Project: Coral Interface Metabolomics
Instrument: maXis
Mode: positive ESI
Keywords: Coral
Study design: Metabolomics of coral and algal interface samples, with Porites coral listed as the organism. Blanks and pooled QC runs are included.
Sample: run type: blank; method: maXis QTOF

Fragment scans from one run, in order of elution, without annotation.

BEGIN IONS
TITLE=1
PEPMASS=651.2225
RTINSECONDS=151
337.1067 100
338.1122 23
195.0918 16
155.0383 15
323.9630 15
436.9162 12
85.0299 11
495.6937 11
336.9529 11
488.8269 10
65.0340 10
298.0211 10
532.9374 10
466.0602 9
END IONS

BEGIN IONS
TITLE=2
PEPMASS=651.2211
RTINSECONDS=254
337.1058 100
167.0257 13
430.8011 13
379.8958 12
473.1293 11
383.8969 11
423.7339 11
530.6916 10
335.1821 10
338.1116 10
382.9977 10
285.9133 10
386.9095 10
422.9119 10
END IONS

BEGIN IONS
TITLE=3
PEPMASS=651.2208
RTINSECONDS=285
337.1082 100
338.1086 34
97.9942 17
99.0498 17
337.1645 17
353.0122 15
164.9230 14
282.1409 13
335.2255 13
562.9722 13
372.7693 13
226.0264 12
263.9304 12
227.9611 11
END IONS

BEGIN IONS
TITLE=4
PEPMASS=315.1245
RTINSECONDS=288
105.0338 100
149.0606 43
148.1057 16
202.0100 15
77.0426 14
137.8488 14
159.0762 13
150.0669 13
187.1423 12
246.1092 9
155.0062 9
145.0805 8
167.8513 7
END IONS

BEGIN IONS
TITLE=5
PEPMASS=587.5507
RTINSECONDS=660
587.5493 100
517.0297 15
89.0596 15
226.9482 15
584.1695 15
319.0378 14
303.0977 14
146.0856 14
200.0486 13
270.8771 13
212.9962 13
321.0897 13
180.1044 13
90.9816 12
END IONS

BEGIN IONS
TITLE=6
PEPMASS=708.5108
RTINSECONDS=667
607.3875 100
551.3271 91
663.4501 90
495.2692 66
552.3311 39
331.1106 22
664.4513 21
609.3914 18
271.1154 17
608.3940 17
216.9212 17
573.0604 16
322.9472 16
243.9400 15
END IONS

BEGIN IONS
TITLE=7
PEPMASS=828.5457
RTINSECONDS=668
166.1009 100
165.1144 23
162.1068 21
124.0901 19
167.1048 14
223.9603 13
163.1258 12
164.1251 12
116.0842 11
223.8830 10
163.0972 10
325.2130 9
130.1707 9
166.1332 9
END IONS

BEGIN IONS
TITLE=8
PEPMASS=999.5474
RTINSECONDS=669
337.1083 100
172.0362 13
138.9104 13
151.0546 13
476.8680 12
392.8203 12
463.8831 12
229.1243 11
339.1179 11
627.3173 11
338.1049 11
351.1811 11
487.2375 11
431.3376 10
END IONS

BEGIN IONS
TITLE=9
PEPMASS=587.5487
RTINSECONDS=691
587.5480 100
226.9512 24
158.9687 18
208.8937 15
459.2883 14
196.8647 14
283.2931 14
142.1032 13
181.0848 13
323.1824 13
203.0683 13
298.0659 12
155.0831 12
157.0274 12
END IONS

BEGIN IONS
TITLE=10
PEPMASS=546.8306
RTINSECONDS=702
216.9219 100
206.8985 62
255.0068 46
381.0546 44
281.9238 40
218.9209 39
315.0270 39
401.2603 38
419.1425 38
302.8065 37
305.1389 36
194.0907 35
171.0805 35
446.1677 35
END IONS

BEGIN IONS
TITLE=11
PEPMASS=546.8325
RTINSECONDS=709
216.9231 100
226.9484 89
337.0959 49
231.9526 46
176.0671 45
385.1915 45
348.1782 45
208.8909 42
350.9879 41
545.3198 41
89.0579 40
175.0347 40
107.0474 40
300.8112 40
END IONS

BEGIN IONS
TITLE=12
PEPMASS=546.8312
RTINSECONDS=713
216.9238 100
226.9544 63
218.9174 56
138.9106 53
121.1084 50
147.0082 48
254.0528 48
128.0972 41
175.0320 41
80.9505 40
307.9342 40
342.8709 40
497.3157 40
150.9986 40
END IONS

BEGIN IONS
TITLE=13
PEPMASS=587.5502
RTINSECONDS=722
587.5497 100
216.9240 18
96.9269 16
457.2160 16
212.0428 16
137.0566 15
189.0946 15
80.9487 14
195.9510 13
255.2328 13
275.0909 13
129.8785 13
230.9636 12
403.2687 12
END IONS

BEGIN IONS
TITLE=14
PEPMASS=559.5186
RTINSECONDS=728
559.5230 100
218.9198 15
158.9651 11
147.0170 8
242.1282 7
216.9245 7
124.0842 7
233.0773 7
89.0824 6
90.9774 6
206.8935 6
95.0922 6
132.9903 6
137.0963 6
END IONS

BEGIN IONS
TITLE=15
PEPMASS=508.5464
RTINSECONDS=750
508.5460 100
256.2639 24
284.2926 15
189.0127 15
395.0107 15
96.9250 14
149.0291 13
359.1572 13
244.0247 13
287.1352 13
343.2368 13
147.0145 13
307.1187 13
150.1036 12
END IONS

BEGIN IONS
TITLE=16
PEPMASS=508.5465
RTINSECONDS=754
508.5460 100
256.2673 11
147.0127 10
257.2595 10
107.9699 8
270.3164 8
284.2985 7
307.1183 7
305.2157 7
138.1057 6
45.9757 6
97.1050 6
261.1543 6
275.2786 6
END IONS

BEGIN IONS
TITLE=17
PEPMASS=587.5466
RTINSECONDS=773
587.5443 100
216.9216 30
323.1551 28
519.2531 27
232.8968 23
208.8905 19
248.0673 18
175.1837 18
96.9224 18
252.8773 18
226.9530 17
121.0596 16
162.0580 16
100.9198 15
END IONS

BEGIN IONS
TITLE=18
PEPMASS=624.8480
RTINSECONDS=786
226.9511 100
158.9663 26
352.9025 21
90.9800 21
216.9225 21
231.0121 16
218.9245 15
369.8973 14
200.9534 14
222.8732 13
282.1382 13
280.8875 13
279.0548 12
269.2439 12
END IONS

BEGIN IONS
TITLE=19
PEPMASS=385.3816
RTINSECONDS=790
324.3249 100
325.3330 38
85.0300 14
148.0937 13
339.1607 13
85.1006 12
346.1630 12
140.8877 12
123.1226 11
288.1596 11
327.2884 10
347.1597 10
370.1569 10
95.0882 10
END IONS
